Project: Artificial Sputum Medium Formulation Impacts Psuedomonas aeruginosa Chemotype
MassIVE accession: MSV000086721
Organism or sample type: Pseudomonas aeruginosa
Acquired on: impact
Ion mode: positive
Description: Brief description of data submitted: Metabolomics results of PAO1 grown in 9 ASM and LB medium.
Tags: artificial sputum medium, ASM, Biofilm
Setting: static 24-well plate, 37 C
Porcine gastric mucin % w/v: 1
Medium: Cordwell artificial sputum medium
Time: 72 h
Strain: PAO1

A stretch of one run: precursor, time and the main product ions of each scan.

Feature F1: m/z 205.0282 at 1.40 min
# mz,Height (%)
67.057,11
91.057,16
101.019,12
103.053,11
115.055,12
118.069,15
120.082,10
132.082,16
144.079,12
145.006,100
146.027,12
146.062,21
163.017,21
169.966,9

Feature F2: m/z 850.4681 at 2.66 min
# mz,Height (%)
213.123,83
341.147,45
426.237,22
454.229,49
455.233,16
525.268,31
526.272,14
610.358,11
621.325,16
638.352,100
639.357,31
640.358,11
666.346,22
850.467,33

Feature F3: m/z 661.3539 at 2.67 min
# mz,Height (%)
70.065,6
84.082,5
86.098,5
116.070,5
213.122,100
214.124,13
227.101,4
244.127,5
341.146,10
454.231,11
543.278,7
628.356,4
656.362,12
657.370,5

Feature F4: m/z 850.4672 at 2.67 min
# mz,Height (%)
213.123,90
341.145,36
358.173,12
426.237,18
454.230,71
455.235,14
508.244,16
525.267,40
610.356,14
638.351,100
639.354,37
666.345,34
667.353,14
850.464,30

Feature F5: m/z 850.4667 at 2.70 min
# mz,Height (%)
213.122,77
214.125,9
341.146,40
426.236,19
454.229,49
508.242,12
525.265,29
526.268,10
610.361,10
621.329,11
638.351,100
639.354,30
666.344,24
850.466,25

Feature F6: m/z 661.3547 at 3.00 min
# mz,Height (%)
70.066,13
116.071,8
201.122,6
213.122,100
214.128,8
227.103,7
341.147,10
428.247,4
454.230,10
543.277,5
656.362,10
657.369,5

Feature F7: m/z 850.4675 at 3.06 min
# mz,Height (%)
213.123,100
227.104,12
341.148,30
358.173,10
426.237,19
454.230,57
455.232,16
525.267,44
610.356,11
621.319,14
638.352,100
639.354,49
666.341,38
850.471,19

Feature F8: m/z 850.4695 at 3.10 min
# mz,Height (%)
213.123,90
214.125,14
341.146,35
454.230,42
455.240,13
508.241,11
525.268,24
526.266,14
621.334,13
638.353,100
639.358,37
666.346,29
667.352,15
850.464,25

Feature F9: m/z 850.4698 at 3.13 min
# mz,Height (%)
213.123,70
214.127,12
227.102,12
341.146,43
358.174,13
426.235,17
454.230,63
455.235,11
525.266,38
638.351,100
639.353,29
666.346,30
667.353,10
850.470,36

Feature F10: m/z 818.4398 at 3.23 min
# mz,Height (%)
116.069,8
213.123,100
214.128,8
227.106,11
341.148,10
426.234,4
454.231,9
666.348,8

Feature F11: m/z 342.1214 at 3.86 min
# mz,Height (%)
159.058,4
172.045,5
179.077,4
183.147,6
197.072,14
203.084,4
210.078,22
211.086,100
212.090,14
241.070,6
252.088,7
298.073,10
298.111,4
342.121,36

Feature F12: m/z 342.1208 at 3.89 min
# mz,Height (%)
98.975,6
183.089,9
197.073,6
210.077,44
211.086,100
212.091,19
236.094,6
241.076,8
252.087,9
298.073,15
298.111,11
310.111,6
327.105,8
342.120,33

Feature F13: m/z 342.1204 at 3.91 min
# mz,Height (%)
161.069,6
182.082,13
197.072,13
203.078,11
210.078,46
211.086,100
212.091,21
252.088,8
298.067,10
298.113,7
298.134,6
300.118,11
328.106,10
342.121,44

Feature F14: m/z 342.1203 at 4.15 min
# mz,Height (%)
98.976,4
182.084,14
197.068,7
210.078,58
211.085,100
212.087,14
252.088,5
327.096,8
328.099,11
342.120,38

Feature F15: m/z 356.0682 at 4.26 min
# mz,Height (%)
98.975,16
179.060,43
207.054,100
208.057,26
219.023,88
220.024,14
225.065,16
236.094,10
237.034,33
244.039,47
253.046,33
255.044,9
256.965,19
263.015,9

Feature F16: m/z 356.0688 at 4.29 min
# mz,Height (%)
179.062,20
207.055,100
208.059,16
211.085,19
219.023,60
220.026,7
237.032,31
238.036,9
244.039,28
253.045,27
254.045,8
255.090,13
256.962,13
263.012,9

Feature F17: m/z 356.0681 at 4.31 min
# mz,Height (%)
98.974,6
179.060,30
207.054,100
208.058,25
219.022,83
220.025,12
225.063,10
237.033,40
238.037,12
244.038,46
253.046,23
256.965,13
263.013,14
281.021,8

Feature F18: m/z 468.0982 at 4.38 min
# mz,Height (%)
207.055,21
219.023,9
225.066,10
244.038,15
247.047,100
253.046,16
263.012,8

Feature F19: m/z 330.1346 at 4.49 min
# mz,Height (%)
240.067,5
282.077,30
283.080,9
284.091,100
285.095,23
286.098,5

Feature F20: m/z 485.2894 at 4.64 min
# mz,Height (%)
158.080,19
159.117,9
209.131,13
213.163,14
225.163,12
227.141,10
319.240,30
320.245,10
337.252,50
338.256,25
412.283,100
413.287,37
430.294,13
470.289,11

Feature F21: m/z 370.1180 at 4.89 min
# mz,Height (%)
95.048,10
148.970,8
162.052,14
174.055,84
175.058,9
197.070,100
198.075,9
209.070,70
210.077,18
211.077,8
212.090,9
331.103,7
352.107,19
370.121,8

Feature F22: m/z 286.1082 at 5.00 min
# mz,Height (%)
159.068,21
175.015,20
184.111,6
212.107,22
240.233,7
268.096,100
269.101,19
270.184,30

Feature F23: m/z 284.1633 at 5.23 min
# mz,Height (%)
132.044,15
158.060,53
159.067,100
160.071,11
162.055,17
172.075,34
174.055,12
175.061,48
176.070,12
184.076,30
185.081,12
197.081,11
198.093,18
284.164,54

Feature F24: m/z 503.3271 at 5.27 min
# mz,Height (%)
244.169,100
245.172,16
260.164,67
261.168,14

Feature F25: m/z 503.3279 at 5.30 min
# mz,Height (%)
244.169,100
245.172,15
260.164,72
261.167,17

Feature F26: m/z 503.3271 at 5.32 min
# mz,Height (%)
244.169,100
245.172,17
260.164,84
261.167,16

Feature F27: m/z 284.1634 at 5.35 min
# mz,Height (%)
130.066,18
146.058,19
158.059,95
159.068,100
160.073,31
162.054,15
172.075,71
174.055,28
175.062,66
176.070,21
184.076,38
186.054,14
198.091,40
284.163,58

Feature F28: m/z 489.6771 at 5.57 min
# mz,Height (%)
268.097,19
269.099,5
280.064,4
305.081,12
314.086,11
319.095,35
328.102,15
333.111,100
334.114,11
342.116,44
343.119,5
489.677,11

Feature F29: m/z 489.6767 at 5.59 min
# mz,Height (%)
268.095,27
269.100,4
305.081,12
314.086,6
319.095,30
320.098,4
328.101,19
333.111,100
334.115,11
342.116,34
343.119,4
370.096,6
489.677,10

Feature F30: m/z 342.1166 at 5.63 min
# mz,Height (%)
71.053,5
85.070,5
97.102,10
184.205,6
186.220,67
187.226,10
202.216,8
212.109,6
268.096,50
269.097,25
298.111,9
301.128,7
326.050,5
340.357,100
